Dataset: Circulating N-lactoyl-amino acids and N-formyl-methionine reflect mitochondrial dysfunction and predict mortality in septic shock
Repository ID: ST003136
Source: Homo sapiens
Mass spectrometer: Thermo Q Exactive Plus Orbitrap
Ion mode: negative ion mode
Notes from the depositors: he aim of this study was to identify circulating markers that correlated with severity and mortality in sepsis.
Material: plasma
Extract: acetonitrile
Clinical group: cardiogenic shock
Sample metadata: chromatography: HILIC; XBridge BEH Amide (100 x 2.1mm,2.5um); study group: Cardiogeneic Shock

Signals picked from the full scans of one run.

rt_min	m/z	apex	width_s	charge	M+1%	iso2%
5.42	172.958	1.2e5	6	-	-	-
5.42	95.986	1.0e5	6	-	-	-
5.42	492.837	6.0e4	6	-	-	-
5.42	110.036	4.3e4	11	-	-	-
5.42	115.051	3.7e4	9	-	-	-
5.44	402.107	1.6e5	6	-	-	-
5.44	240.110	1.1e5	7	-	-	-
5.44	124.052	1.0e5	18	-	-	-
5.44	84.009	8.9e4	12	-	-	-
5.44	84.029	3.9e4	13	-	-	-
5.46	337.054	5.5e5	6	-	-	-
5.46	187.001	4.2e5	15	-	-	-
5.46	343.074	2.8e5	6	-	-	-
5.46	136.052	2.6e5	11	-	-	-
5.46	190.011	2.4e5	6	-	-	-
5.46	265.093	1.8e5	7	-	-	-
5.46	277.033	1.7e5	6	-	-	-
5.46	168.991	1.3e5	7	-	-	-
5.46	435.031	1.1e5	7	-	-	-
5.46	217.012	1.0e5	5	-	-	-
5.46	283.054	1.0e5	4	-	-	-
5.46	296.919	1.0e5	15	-	-	-
5.46	233.007	9.5e4	13	-	-	-
5.46	200.033	8.0e4	5	-	-	-
5.46	244.113	7.5e4	4	-	-	-
5.46	264.095	5.5e4	6	-	-	-
5.46	92.975	4.4e4	11	-	-	-
5.46	141.072	3.9e4	9	-	-	-
5.48	490.857	5.8e5	16	-	-	-
5.48	336.971	5.2e5	13	1	11	25
5.48	132.946	4.0e5	14	-	-	-
5.48	108.013	3.9e5	6	-	-	-
5.48	97.977	3.8e5	7	-	-	-
5.48	238.994	3.7e5	13	-	-	-
5.48	205.989	3.3e5	5	-	-	-
5.48	436.906	2.9e5	12	-	-	-
5.48	650.852	1.9e5	13	-	-	-
5.48	884.764	1.8e5	9	-	-	-
5.48	134.944	1.7e5	14	-	-	-
5.48	532.925	1.7e5	10	-	-	-
5.48	650.877	1.3e5	9	-	-	-
5.48	293.919	1.1e5	14	-	-	-
5.48	391.896	1.1e5	14	-	-	-
5.48	644.800	9.5e4	16	-	-	-
5.48	356.923	7.3e4	8	-	-	-
5.48	630.902	7.3e4	5	-	-	-
5.48	840.753	6.9e4	13	-	-	-
5.48	230.043	6.4e4	8	-	-	-
5.50	550.878	5.5e5	13	-	-	-
5.50	744.853	5.4e5	9	1	27	57
5.50	338.929	5.4e5	12	-	-	-
5.50	784.788	5.1e5	12	1	21	51
5.50	454.919	4.2e5	10	-	-	-
5.50	604.866	4.1e5	12	-	-	-
5.50	433.907	3.7e5	12	-	-	-
5.50	434.948	3.7e5	13	1	17	26
5.50	143.970	3.2e5	14	-	-	-
5.50	882.765	2.8e5	10	-	-	-
5.50	237.953	2.6e5	12	-	-	-
5.50	842.830	2.6e5	9	-	-	-
5.50	552.896	2.5e5	10	-	-	-
5.50	240.952	2.2e5	13	-	-	-
5.50	534.883	1.8e5	10	-	-	-
5.50	531.883	1.6e5	9	-	-	-
5.50	158.982	1.5e5	14	-	-	-
5.50	122.960	1.4e5	10	-	-	-
5.50	171.006	1.2e5	8	-	-	-
5.50	742.777	1.1e5	14	-	-	-
5.50	438.905	1.1e5	9	-	-	-
5.50	139.000	9.9e4	19	-	-	-
5.50	159.055	9.8e4	16	-	-	-
5.50	980.741	9.7e4	9	-	-	-
5.50	982.737	9.2e4	7	-	-	-
5.50	592.831	8.2e4	12	-	-	-
5.50	629.861	7.9e4	8	-	-	-
5.50	213.961	6.8e4	14	-	-	-
5.50	492.873	6.0e4	12	-	-	-
5.50	100.965	4.2e4	6	-	-	-
5.52	356.940	4.4e5	12	-	-	-
5.52	228.028	3.1e5	7	-	-	-
5.52	354.925	2.8e5	13	-	-	-
5.52	337.928	2.0e5	10	-	-	-
5.52	187.109	1.8e5	6	-	-	-
5.52	340.927	1.4e5	12	-	-	-
5.52	158.923	1.1e5	9	-	-	-
5.52	285.086	1.0e5	6	-	-	-
5.52	258.964	1.0e5	10	-	-	-
5.52	510.885	9.5e4	8	-	-	-
5.52	352.726	9.0e4	8	-	-	-
5.52	328.900	8.6e4	10	-	-	-
5.52	788.786	6.1e4	8	-	-	-
5.52	102.064	5.9e4	19	-	-	-
5.53	440.948	5.8e5	6	-	-	-
5.53	678.913	5.7e5	6	-	-	-
5.53	577.925	5.1e5	6	-	-	-
5.53	175.012	4.4e5	7	-	-	-
5.53	514.995	4.3e5	5	-	-	-
5.53	289.003	2.9e5	6	-	-	-
5.53	277.134	2.7e5	12	-	-	-
5.53	612.972	2.6e5	5	-	-	-
5.53	170.044	2.6e5	6	-	-	-
5.53	538.925	2.6e5	8	-	-	-
5.53	92.048	2.6e5	6	-	-	-
5.53	116.978	2.6e5	18	-	-	-
5.53	93.055	2.5e5	6	-	-	-
5.53	776.889	2.4e5	3	-	-	-
5.53	316.031	2.3e5	5	-	-	-
5.53	437.938	2.2e5	5	-	-	-
5.53	147.017	2.2e5	7	-	-	-
5.53	169.002	2.2e5	8	-	-	-
5.53	718.848	2.1e5	6	-	-	-
5.53	352.968	2.0e5	12	-	-	-
5.53	606.863	1.9e5	12	-	-	-
5.53	160.968	1.9e5	18	-	-	-
5.53	484.938	1.6e5	7	-	-	-
5.53	620.871	1.6e5	6	-	-	-
5.53	244.994	1.6e5	7	-	-	-
5.53	344.969	1.6e5	6	-	-	-
5.53	636.903	1.5e5	6	-	-	-
5.53	675.902	1.5e5	6	-	-	-
5.53	172.002	1.5e5	9	-	-	-
5.53	844.828	1.4e5	9	-	-	-
5.53	579.925	1.4e5	7	-	-	-
5.53	582.914	1.4e5	5	-	-	-
5.53	816.824	1.2e5	6	-	-	-
5.53	217.042	1.1e5	5	-	-	-
5.53	720.845	1.1e5	5	-	-	-
5.53	254.982	1.0e5	10	-	-	-
5.53	388.978	9.8e4	6	-	-	-
5.53	466.985	8.6e4	5	-	-	-
5.53	677.904	8.3e4	6	-	-	-
5.53	370.966	8.2e4	5	-	-	-
5.53	199.038	7.1e4	13	-	-	-
5.53	144.007	6.1e4	9	-	-	-
5.53	536.882	5.6e4	8	-	-	-
5.53	158.059	5.3e4	10	-	-	-
5.53	386.961	5.2e4	5	-	-	-
5.53	826.722	5.1e4	8	-	-	-
5.53	286.001	5.1e4	7	-	-	-
5.53	125.960	5.0e4	9	-	-	-
5.53	375.009	4.9e4	7	-	-	-
5.55	417.018	6.0e5	6	-	-	-
5.55	172.012	5.4e5	7	-	-	-
5.55	156.980	4.5e5	12	-	-	-
5.55	648.854	3.0e5	13	-	-	-
5.55	319.041	2.9e5	5	-	-	-
5.55	511.985	2.8e5	6	-	-	-
5.55	326.940	2.6e5	7	-	-	-
5.55	191.007	2.4e5	8	-	-	-
5.55	170.033	2.3e5	7	-	-	-
5.55	339.961	2.1e5	7	-	-	-
5.55	680.913	1.8e5	6	-	-	-
5.55	190.025	1.6e5	5	-	-	-
5.55	257.969	1.5e5	12	-	-	-
5.55	159.998	1.4e5	14	-	-	-
5.55	442.946	1.3e5	6	-	-	-
5.55	187.997	1.2e5	5	-	-	-
5.55	119.045	1.1e5	8	-	-	-
5.55	367.966	1.1e5	5	-	-	-
5.55	522.893	1.1e5	7	-	-	-
5.55	649.878	1.0e5	9	-	-	-
5.55	516.993	1.0e5	5	-	-	-
5.55	540.923	9.5e4	5	-	-	-
5.55	535.915	9.0e4	6	-	-	-
5.55	323.930	8.1e4	5	-	-	-
5.55	369.008	7.3e4	6	-	-	-
5.55	551.882	6.9e4	8	-	-	-
5.55	605.869	6.0e4	10	-	-	-
5.55	523.968	5.0e4	5	-	-	-
5.57	423.994	5.3e5	6	-	-	-
5.57	326.016	3.8e5	6	-	-	-
5.57	590.832	3.5e5	14	1	14	-
5.57	157.003	3.4e5	13	-	-	-
5.57	311.938	3.1e5	14	-	-	-
5.57	256.947	2.5e5	18	-	-	-
5.57	257.066	2.4e5	5	-	-	-
5.57	521.970	2.4e5	5	-	-	-
5.57	157.018	2.1e5	10	-	-	-
5.57	424.917	1.7e5	7	-	-	-
5.57	427.012	1.5e5	5	-	-	-
5.57	214.956	1.4e5	18	-	-	-
5.57	412.908	1.4e5	13	-	-	-
5.57	690.808	1.2e5	10	-	-	-
5.57	435.905	1.1e5	9	-	-	-
5.57	97.965	1.0e5	18	-	-	-
5.57	329.035	9.9e4	5	-	-	-
5.57	411.913	9.8e4	13	-	-	-
5.57	393.883	9.4e4	15	-	-	-
5.57	336.933	8.7e4	9	-	-	-
5.57	115.984	8.2e4	18	-	-	-
5.57	509.890	7.8e4	12	-	-	-
5.57	689.814	7.4e4	9	-	-	-
5.57	171.037	6.5e4	5	-	-	-
5.57	489.873	6.2e4	10	-	-	-
5.59	394.878	3.2e5	16	-	-	-
5.59	156.978	2.6e5	14	-	-	-
5.59	157.013	2.6e5	10	-	-	-
5.59	168.018	2.6e5	6	-	-	-
5.59	156.963	2.6e5	13	-	-	-
5.59	492.855	2.2e5	16	-	-	-
5.59	552.876	2.0e5	13	-	-	-
5.59	112.052	1.8e5	9	-	-	-
5.59	219.038	1.6e5	7	-	-	-
5.59	265.995	1.3e5	7	-	-	-
5.59	394.896	9.3e4	12	-	-	-
5.59	548.822	4.3e4	8	-	-	-
5.61	266.055	8.8e4	5	-	-	-
5.61	162.049	8.3e4	9	-	-	-
5.61	181.002	6.9e4	6	-	-	-
5.61	181.986	5.9e4	8	-	-	-
5.61	450.845	3.9e4	8	-	-	-
5.63	271.114	5.0e5	12	-	-	-
5.63	221.031	2.1e5	5	-	-	-
5.63	116.047	2.0e5	6	-	-	-
5.63	214.023	1.9e5	6	-	-	-
5.63	238.093	1.8e5	7	-	-	-
5.63	286.060	1.8e5	6	-	-	-
5.63	201.124	1.7e5	6	-	-	-
5.63	265.075	1.3e5	7	-	-	-
5.63	448.847	1.2e5	14	-	-	-
5.63	274.124	1.0e5	10	-	-	-
5.63	134.047	8.7e4	31	-	-	-
5.63	546.824	8.6e4	18	-	-	-
5.63	100.031	5.0e4	5	-	-	-
5.65	105.019	5.5e5	5	-	-	-
5.65	248.065	5.5e5	5	-	-	-
5.65	129.019	3.2e5	7	-	-	-
5.65	350.870	2.5e5	9	-	-	-
5.65	196.926	1.9e5	10	-	-	-
5.65	168.078	1.5e5	12	-	-	-
5.65	139.994	1.4e5	19	-	-	-
5.65	394.955	1.3e5	5	-	-	-
5.65	292.081	1.1e5	5	-	-	-
5.65	199.013	1.0e5	4	-	-	-
5.65	154.062	1.0e5	8	-	-	-
5.65	411.982	9.2e4	5	-	-	-
5.65	314.006	7.2e4	5	-	-	-
5.65	214.960	6.7e4	7	-	-	-
5.65	87.020	6.2e4	7	-	-	-
5.65	124.040	5.2e4	10	-	-	-
5.67	199.001	5.6e5	5	-	-	-
5.67	249.082	5.0e5	5	-	-	-
5.67	182.032	4.9e5	6	-	-	-
5.67	327.153	4.6e5	6	-	-	-
5.67	318.096	3.2e5	5	-	-	-
5.67	127.051	3.1e5	7	-	-	-
5.67	191.020	2.8e5	6	-	-	-
5.67	174.017	2.2e5	5	-	-	-
5.67	212.160	2.1e5	6	-	-	-
5.67	203.104	2.0e5	5	-	-	-
5.67	155.046	1.8e5	6	-	-	-
5.67	280.947	1.6e5	4	-	-	-
5.67	163.025	1.1e5	6	-	-	-
5.67	296.978	9.7e4	5	-	-	-
5.67	215.033	9.5e4	8	-	-	-
5.67	155.012	7.3e4	5	-	-	-
5.67	106.041	6.8e4	8	-	-	-
5.67	123.020	3.8e4	7	-	-	-
5.69	72.009	5.6e5	7	-	-	-
5.69	252.893	5.1e5	8	-	-	-
5.69	116.960	4.8e5	6	-	-	-
5.69	182.970	4.6e5	5	-	-	-
5.69	267.092	4.5e5	6	-	-	-
5.69	236.861	4.4e5	5	-	-	-
5.69	94.981	4.3e5	7	-	-	-
5.69	156.007	3.3e5	5	-	-	-
5.69	218.007	3.1e5	5	-	-	-
5.69	160.949	2.5e5	7	-	-	-
5.69	95.986	1.5e5	6	-	-	-
5.69	150.023	1.4e5	8	-	-	-
5.69	147.030	1.3e5	7	-	-	-
5.69	253.984	1.3e5	6	-	-	-
5.69	221.067	1.2e5	10	-	-	-
5.69	394.859	1.0e5	6	-	-	-
5.69	72.970	1.0e5	8	-	-	-
5.69	254.891	9.4e4	7	-	-	-
5.69	106.059	6.8e4	8	-	-	-
5.69	138.020	6.2e4	7	-	-	-
5.69	123.009	5.5e4	6	-	-	-
5.71	117.019	5.1e5	5	-	-	-
5.71	247.120	4.6e5	5	-	-	-
5.71	165.078	2.7e5	5	-	-	-
5.71	91.030	1.7e5	9	-	-	-
5.71	165.006	9.5e4	6	-	-	-
5.71	112.040	5.3e4	6	-	-	-
5.71	199.170	4.8e4	7	-	-	-
5.73	196.983	5.9e5	3	-	-	-
5.73	336.971	4.4e5	3	-	-	-
5.73	172.002	2.9e5	6	-	-	-
5.73	257.063	2.4e5	5	-	-	-
5.73	132.067	1.1e5	7	-	-	-
5.73	116.929	8.5e4	3	-	-	-
5.75	179.038	5.8e5	5	-	-	-
5.75	209.055	5.2e5	3	-	-	-
5.75	426.961	3.2e5	6	-	-	-
5.75	116.024	1.9e5	5	-	-	-
5.77	140.992	5.5e5	5	-	-	-
5.77	345.100	5.3e5	8	-	-	-
5.77	590.968	4.9e5	8	-	-	-
5.77	672.970	4.0e5	9	-	-	-
5.77	754.973	3.7e5	6	-	-	-
5.77	282.057	3.6e5	3	-	-	-
5.77	170.043	3.5e5	6	-	-	-
5.77	524.995	3.3e5	5	-	-	-
5.77	198.027	3.0e5	6	-	-	-
5.77	228.081	2.6e5	16	-	-	-
5.79	484.040	5.8e5	6	-	-	-
5.79	566.043	3.8e5	5	-	-	-
5.79	118.969	2.7e5	17	-	-	-
5.79	97.027	2.7e5	9	-	-	-
5.79	918.978	2.4e5	6	-	-	-
5.79	836.975	2.2e5	5	-	-	-
5.79	456.017	2.1e5	16	-	-	-
5.79	124.998	1.1e5	5	-	-	-
5.81	304.845	5.1e5	15	-	-	-
5.81	650.053	3.2e5	6	-	-	-
5.81	648.046	2.7e5	6	-	-	-
5.81	362.982	2.4e5	10	-	-	-
5.81	429.024	1.6e5	5	-	-	-
5.81	688.973	1.2e5	8	-	-	-
5.82	809.022	4.7e5	8	-	-	-
5.82	862.003	4.3e5	11	-	-	-
5.82	904.009	3.8e5	11	-	-	-
5.82	386.776	3.0e5	16	-	-	-
5.82	79.451	2.8e5	7	-	-	-
5.82	280.979	2.7e5	10	-	-	-
5.82	780.503	2.5e5	9	-	-	-
5.82	109.986	2.0e5	7	-	-	-
5.82	895.017	1.8e5	5	-	-	-
5.82	129.056	1.7e5	30	-	-	-
5.82	73.002	1.6e5	8	-	-	-
5.82	117.259	1.4e5	17	-	-	-
5.84	897.508	2.1e5	29	-	-	-
5.84	289.012	2.1e5	20	-	-	-
5.84	616.019	2.0e5	11	-	-	-
5.84	885.965	2.0e5	5	-	-	-
5.86	341.109	4.2e5	6	-	-	-
5.86	850.023	4.2e5	7	-	-	-
5.86	739.502	3.6e5	9	-	-	-
5.86	76.257	3.6e5	30	-	-	-
5.86	891.025	3.3e5	7	-	-	-
5.86	768.021	3.2e5	13	-	-	-
5.86	944.006	3.0e5	7	-	-	-
5.86	308.031	2.8e5	21	-	-	-
5.86	686.017	2.8e5	8	-	-	-
5.86	701.023	2.7e5	17	-	-	-
5.86	550.988	2.6e5	9	-	-	-
5.86	955.986	2.0e5	11	-	-	-
5.86	645.017	1.5e5	10	-	-	-
5.86	70.339	1.5e5	17	-	-	-
5.86	469.367	1.2e5	26	-	-	-
5.88	304.850	5.3e5	16	-	-	-
5.88	387.282	2.5e5	13	-	-	-
5.88	135.030	2.2e5	9	-	-	-
5.88	673.028	1.5e5	11	-	-	-
5.88	226.028	1.5e5	17	-	-	-
5.90	313.113	3.1e5	5	-	-	-
5.90	661.042	2.9e5	8	-	-	-
5.90	727.019	2.9e5	11	-	-	-
5.90	920.044	2.0e5	14	-	-	-
5.92	331.050	5.9e5	7	-	-	-
5.92	495.057	5.2e5	6	-	-	-
5.92	210.050	5.1e5	7	-	-	-
5.92	222.910	4.6e5	31	-	-	-
5.92	743.045	3.7e5	5	-	-	-
5.92	577.060	3.7e5	7	-	-	-
5.92	880.048	3.5e5	16	-	-	-
5.92	79.451	2.3e5	13	-	-	-
5.92	305.194	1.9e5	14	-	-	-
5.92	825.046	1.4e5	5	-	-	-
5.92	99.020	1.3e5	13	-	-	-
5.92	82.114	1.2e5	15	-	-	-
5.94	801.086	3.7e5	7	-	-	-
5.94	387.278	2.8e5	28	-	-	-
5.94	97.027	2.4e5	10	-	-	-
5.94	140.009	2.3e5	23	-	-	-
5.94	698.024	1.7e5	13	-	-	-
5.94	71.164	9.4e4	23	-	-	-
5.96	318.068	2.8e5	11	-	-	-
5.96	109.041	1.8e5	13	-	-	-
5.96	125.993	1.6e5	9	-	-	-
5.96	560.978	1.3e5	24	-	-	-
5.96	112.052	1.1e5	6	-	-	-
5.98	171.028	2.7e5	32	-	-	-
5.98	126.017	1.3e5	9	-	-	-
5.98	115.077	1.2e5	10	-	-	-
5.98	422.054	1.0e5	13	-	-	-
6.00	517.061	4.7e5	8	-	-	-
6.00	514.051	4.3e5	7	-	-	-
6.00	599.064	3.2e5	7	-	-	-
6.00	596.054	2.3e5	6	-	-	-
6.00	208.020	1.6e5	12	-	-	-
6.00	116.072	9.6e4	11	-	-	-
6.02	295.052	4.2e5	7	-	-	-
6.02	390.034	2.9e5	30	-	-	-
6.02	258.047	2.8e5	12	-	-	-
6.02	211.030	2.2e5	7	-	-	-
6.02	114.020	1.9e5	25	-	-	-
6.02	459.058	1.6e5	7	-	-	-
6.02	511.026	1.4e5	24	-	-	-
